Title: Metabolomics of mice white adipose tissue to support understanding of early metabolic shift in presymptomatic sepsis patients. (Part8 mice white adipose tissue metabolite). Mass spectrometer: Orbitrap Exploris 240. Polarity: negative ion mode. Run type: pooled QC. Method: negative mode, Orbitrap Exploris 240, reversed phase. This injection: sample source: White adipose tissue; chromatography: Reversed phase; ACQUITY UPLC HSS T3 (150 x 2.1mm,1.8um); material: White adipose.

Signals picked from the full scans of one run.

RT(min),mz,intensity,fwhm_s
4.21,156.895,6.4e4,18
4.21,98.907,6.0e4,17
4.21,512.794,4.3e4,14
4.21,210.885,4.0e4,5
4.21,212.882,3.7e4,18
4.22,123.902,1.6e5,12
4.22,494.790,8.3e4,175
4.22,344.866,6.0e4,25
4.22,163.929,4.2e4,8
4.22,461.795,3.4e4,20
4.23,453.786,7.8e4,58
4.25,217.119,5.7e4,3
4.25,263.866,4.1e4,60
4.26,232.930,1.4e5,10
4.26,234.928,8.3e4,5
4.27,279.954,5.9e4,3
4.27,274.973,3.9e4,3
4.27,255.936,3.6e4,5
4.27,426.892,3.2e4,3
4.28,380.886,5.8e4,4
4.28,234.956,5.7e4,4
4.28,130.051,3.8e4,3
4.28,302.943,3.4e4,3
4.28,526.817,3.1e4,3
4.30,117.019,7.5e4,4
4.31,241.884,3.4e4,3
4.34,157.872,1.5e5,15
4.35,98.907,3.8e4,13
4.36,161.850,1.8e5,6
4.36,163.847,1.8e5,6
4.36,209.834,1.5e5,6
4.36,238.875,1.4e5,20
4.36,293.885,1.1e5,20
4.36,656.715,8.9e4,6
4.36,228.846,6.9e4,6
4.36,283.856,6.5e4,6
4.36,230.843,4.2e4,6
4.36,253.965,4.1e4,9
4.36,455.787,3.8e4,40
4.36,119.908,3.6e4,4
4.36,295.882,3.3e4,20
4.37,102.934,6.1e4,13
4.37,93.046,4.9e4,3
4.38,226.083,7.6e4,2
4.38,350.948,6.9e4,2
4.38,212.882,3.4e4,13
4.38,262.087,3.2e4,4
4.40,217.119,1.5e5,3
4.41,180.067,2.0e5,3
4.41,325.997,1.5e5,3
4.41,350.937,7.2e4,4
4.41,360.965,7.0e4,4
4.41,425.922,5.9e4,3
4.41,370.994,5.2e4,3
4.41,314.960,4.8e4,3
4.41,352.934,4.6e4,4
4.41,396.919,3.5e4,3
4.41,340.908,3.5e4,3
4.42,342.905,3.4e4,3
4.43,136.863,1.2e5,15
4.43,572.080,7.8e4,4
4.43,172.830,4.6e4,12
4.43,168.836,4.6e4,13
4.46,195.811,6.2e4,6
4.46,283.856,5.6e4,5
4.46,165.844,5.6e4,4
4.46,267.146,4.5e4,3
4.46,230.843,4.0e4,5
4.46,199.805,3.7e4,13
4.46,157.863,3.3e4,13
4.47,161.850,1.8e5,4
4.47,163.847,1.7e5,5
4.47,209.834,1.3e5,5
4.47,219.081,9.2e4,4
4.47,148.879,7.9e4,5
4.47,197.808,7.6e4,6
4.47,228.846,7.1e4,4
4.47,143.884,6.4e4,5
4.47,242.887,5.7e4,5
4.47,285.853,4.7e4,4
4.47,171.879,3.3e4,5
4.50,664.057,1.2e5,3
4.50,343.995,1.0e5,37
4.50,633.128,7.5e4,3
4.50,764.989,6.1e4,3
4.50,277.086,4.5e4,2
4.50,341.835,3.5e4,3
4.52,193.944,8.5e4,3
4.52,219.009,8.0e4,3
4.52,203.973,7.6e4,3
4.52,191.020,7.1e4,9
4.52,250.911,4.2e4,3
4.52,315.950,3.5e4,6
4.53,305.921,3.6e4,3
4.53,235.938,3.1e4,3
4.55,245.114,9.7e4,5
4.55,250.951,5.0e4,3
4.56,265.019,1.7e5,3
4.56,250.922,1.6e5,4
4.56,313.959,1.4e5,3
4.56,286.928,1.2e5,3
4.56,276.899,8.3e4,3
4.56,108.020,7.7e4,3
4.56,303.930,7.2e4,3
4.56,341.954,5.4e4,3
4.56,318.938,4.6e4,3
4.56,396.881,4.2e4,3
4.56,298.956,4.1e4,3
4.56,442.887,4.1e4,3
4.56,152.023,3.9e4,3
4.56,271.931,3.5e4,3
4.57,265.890,5.4e4,6
4.57,242.887,4.6e4,6
4.60,231.135,7.4e4,3
4.61,403.904,2.0e5,3
4.61,405.901,1.7e5,3
4.61,342.987,1.5e5,3
4.61,359.031,1.5e5,3
4.61,371.921,1.2e5,3
4.61,390.933,1.1e5,3
4.61,200.056,9.6e4,2
4.61,445.944,8.9e4,3
4.61,385.990,8.8e4,2
4.61,365.932,8.7e4,3
4.61,375.960,7.5e4,3
4.61,455.972,7.2e4,3
4.61,400.962,6.4e4,2
4.61,113.989,5.6e4,4
4.61,332.959,5.5e4,3
4.61,111.020,5.4e4,3
4.62,336.060,6.6e4,5
4.62,219.081,6.5e4,3
4.64,429.986,4.3e4,4
4.65,245.114,1.8e5,3
4.68,123.902,1.7e5,25
4.68,258.146,1.6e5,3
4.68,133.907,1.1e5,12
4.68,207.976,5.2e4,86
4.68,169.907,4.4e4,25
4.68,199.805,3.8e4,3
4.70,419.990,1.8e5,2
4.70,565.921,1.1e5,2
4.70,464.988,1.1e5,2
4.70,454.959,1.1e5,2
4.70,444.930,7.7e4,2
4.70,247.962,6.9e4,4
4.70,321.872,3.3e4,53
4.71,134.988,1.0e5,203
4.71,188.002,8.0e4,3
4.71,163.929,5.8e4,12
4.72,161.046,8.5e4,4
4.72,210.950,4.5e4,59
4.72,258.182,4.3e4,3
4.73,326.830,1.8e5,12
4.73,136.863,1.6e5,27
4.73,159.869,5.9e4,27
4.75,316.801,5.0e4,11
4.75,199.887,3.2e4,12
4.76,172.868,1.7e5,19
4.76,197.890,8.8e4,25
4.76,248.887,8.6e4,19
4.76,153.900,8.5e4,18
4.76,149.887,6.0e4,19
4.76,207.919,5.4e4,26
4.76,292.167,4.2e4,3
4.76,318.798,3.9e4,12
4.77,346.056,8.9e4,3
4.77,137.036,4.1e4,12
4.79,298.070,9.1e4,3
4.80,420.974,1.1e5,3
4.81,461.909,5.7e4,3
4.81,212.882,4.0e4,27
4.81,481.967,3.7e4,3
4.84,246.965,4.6e4,25
4.85,235.944,8.9e4,6
4.85,225.916,6.5e4,5
4.85,253.955,5.3e4,5
4.86,384.098,6.6e4,3
4.86,277.086,5.8e4,4
4.86,281.950,3.6e4,5
4.86,191.932,3.2e4,6
4.87,484.789,5.1e4,15
4.87,169.925,4.0e4,15
4.89,307.856,1.9e5,60
4.89,98.907,4.9e4,19
4.90,213.915,6.3e4,14
4.90,556.720,3.6e4,6
4.91,167.928,1.2e5,14
4.91,656.715,8.8e4,25
4.91,91.912,7.8e4,14
4.91,252.916,7.7e4,14
4.91,102.934,6.9e4,61
4.91,143.884,5.9e4,13
4.91,122.894,4.8e4,14
4.91,279.906,4.7e4,13
4.91,171.879,4.3e4,9
4.91,500.785,3.4e4,16
4.92,129.936,1.6e5,13
4.92,129.867,1.3e5,14
4.92,199.899,1.2e5,14
